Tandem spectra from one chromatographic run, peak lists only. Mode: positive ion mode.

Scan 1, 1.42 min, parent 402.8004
266.9531 2
282.8384 8
306.8629 4
344.8381 3
356.7678 6
364.8382 25
366.7840 5
366.8221 36
385.8223 3
402.8015 100

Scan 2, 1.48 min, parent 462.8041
114.8918 2
346.8202 2
380.7886 7
424.6656 2
424.7756 4
426.7664 3
426.8200 23
426.8604 7
444.7484 7
462.8014 100

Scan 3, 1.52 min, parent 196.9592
80.9476 100
98.9839 42
196.9595 53

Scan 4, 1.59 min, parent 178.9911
59.0464 83
89.1096 10
114.9626 3
118.9723 100
132.9875 47
144.0760 9
151.0865 41
151.1134 4
160.9837 57

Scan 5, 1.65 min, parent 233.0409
56.0809 10
80.9464 100
80.9743 6
82.9426 40
112.8917 39
114.8892 34
141.0110 16
169.0092 11
214.8707 21

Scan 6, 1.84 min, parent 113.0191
69.0162 43
76.9284 100
95.0101 8

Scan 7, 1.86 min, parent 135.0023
62.9807 100
63.3805 29
84.9567 22

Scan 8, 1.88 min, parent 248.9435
113.0054 8
129.0386 3
159.0154 4
176.9541 6
202.9395 8
203.0382 12
205.0265 3
212.9783 6
230.9362 6
248.9447 100

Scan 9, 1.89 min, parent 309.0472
100.9906 21
128.9854 69
135.0017 42
145.0132 17
173.0113 100
174.9917 18
201.0063 6
210.9798 6
218.9295 14
219.0179 22

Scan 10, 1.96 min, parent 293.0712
129.0378 12
134.9272 12
139.0224 40
157.0340 100
175.0464 12
185.0287 12
203.0394 7
215.0107 6
220.9823 6
247.0097 5

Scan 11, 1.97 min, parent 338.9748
142.9482 33
164.9293 8
187.9975 7
194.9578 8
206.9505 9
220.8842 9
244.8650 9
248.9440 100
248.9887 18
266.9688 8

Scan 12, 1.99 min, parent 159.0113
68.9711 18
68.9819 74
69.0174 28
77.9733 18
80.9463 24
85.0121 27
98.9833 41
100.9877 20
113.0074 100
136.9306 67

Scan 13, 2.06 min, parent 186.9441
80.9471 6
124.9632 4
140.1075 2
140.9192 4
140.9851 7
155.0735 4
168.9545 20
169.0118 10
186.9421 100

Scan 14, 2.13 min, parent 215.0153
84.9568 7
98.9145 4
182.9359 15
196.8517 2
196.8887 12
196.9435 5
196.9688 4
196.9850 7
215.0157 100

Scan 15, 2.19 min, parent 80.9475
63.0058 2
80.9474 100

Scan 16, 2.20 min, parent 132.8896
56.9399 26
68.9783 8
88.9683 100
100.9295 5
101.0069 97
104.9267 12
114.9880 47
118.9217 12
130.9433 20
132.8885 63

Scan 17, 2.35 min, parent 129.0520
56.9400 28
56.9630 22
68.9970 100
97.0036 34

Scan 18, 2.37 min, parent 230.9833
82.9797 37
84.9595 68
98.9730 39
124.9897 75
126.9679 100
133.9745 73
150.9646 35
194.8843 34
198.9115 56
213.0013 64

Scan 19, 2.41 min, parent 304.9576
120.9638 5
169.0318 2
170.0322 3
214.9792 3
243.0284 10
268.8743 2
272.9094 2
286.9401 10
287.0394 5
304.9576 100

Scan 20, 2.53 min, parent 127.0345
69.0299 2
76.9287 4
95.0075 21
96.9742 1
99.9369 2
108.9530 16
108.9913 6
109.0297 2
124.9682 7
127.0359 100

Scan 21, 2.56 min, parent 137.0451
56.9643 7
88.9959 9
90.9765 4
110.0333 4
118.9199 79
119.0087 6
119.0353 10
121.0733 5
137.0451 100

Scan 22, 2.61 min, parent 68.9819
68.9820 69
68.9957 100
69.0324 31
69.0758 2
69.1106 22

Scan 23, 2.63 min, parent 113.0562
60.9865 8
62.9460 47
62.9813 36
62.9919 10
66.9841 43
70.0628 48
76.9279 100
80.9438 33
80.9619 15
94.9732 40

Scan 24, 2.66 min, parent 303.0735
123.0546 100
188.0928 5
189.0337 7
206.8992 4
208.9211 5
237.8595 5
248.8801 10
250.8524 4
252.9028 5
256.8764 4

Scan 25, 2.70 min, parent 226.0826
194.8832 5
194.9357 10
194.9984 1
202.7955 2
206.9243 6
207.9176 13
207.9453 1
208.9081 2
216.8966 8
226.0818 100

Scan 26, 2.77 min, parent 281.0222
55.0155 5
73.0280 5
101.0220 7
134.9991 5
136.9308 6
162.9394 5
162.9976 100
184.9797 17
212.9418 10
244.9503 6

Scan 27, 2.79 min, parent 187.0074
55.0173 36
68.9816 22
98.9914 44
112.0745 39
122.9517 23
136.9316 100
141.0027 81
148.9126 47
168.9500 18
168.9995 66

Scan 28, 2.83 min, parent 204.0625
56.9654 55
56.9875 5
85.0281 19
127.0246 36
134.0830 100
138.9708 18
140.9280 42
145.0498 13
158.1266 45
167.9595 17

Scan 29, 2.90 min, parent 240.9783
81.0710 11
136.9300 31
142.9479 26
165.9965 10
204.8869 16
205.0599 10
208.9158 13
220.9146 5
222.9119 8
240.9761 100

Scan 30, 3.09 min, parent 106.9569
74.9307 100
75.0023 21
77.0183 22
88.9530 34
88.9917 24
89.0153 23
91.0186 16
97.9577 25
102.9336 14
106.9573 45

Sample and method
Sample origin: Mus musculus
Instrument: 6545 Q-TOF LC/MS
Treatment: LPS ARDS plus IL10 engineered EVs
Health: ARDS model
Extract: chloroform-methanol-water (1:3:1)
Latitude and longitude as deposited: 40.00 N, 83.02 W
Material: bronchoalveolar lavage fluid
Data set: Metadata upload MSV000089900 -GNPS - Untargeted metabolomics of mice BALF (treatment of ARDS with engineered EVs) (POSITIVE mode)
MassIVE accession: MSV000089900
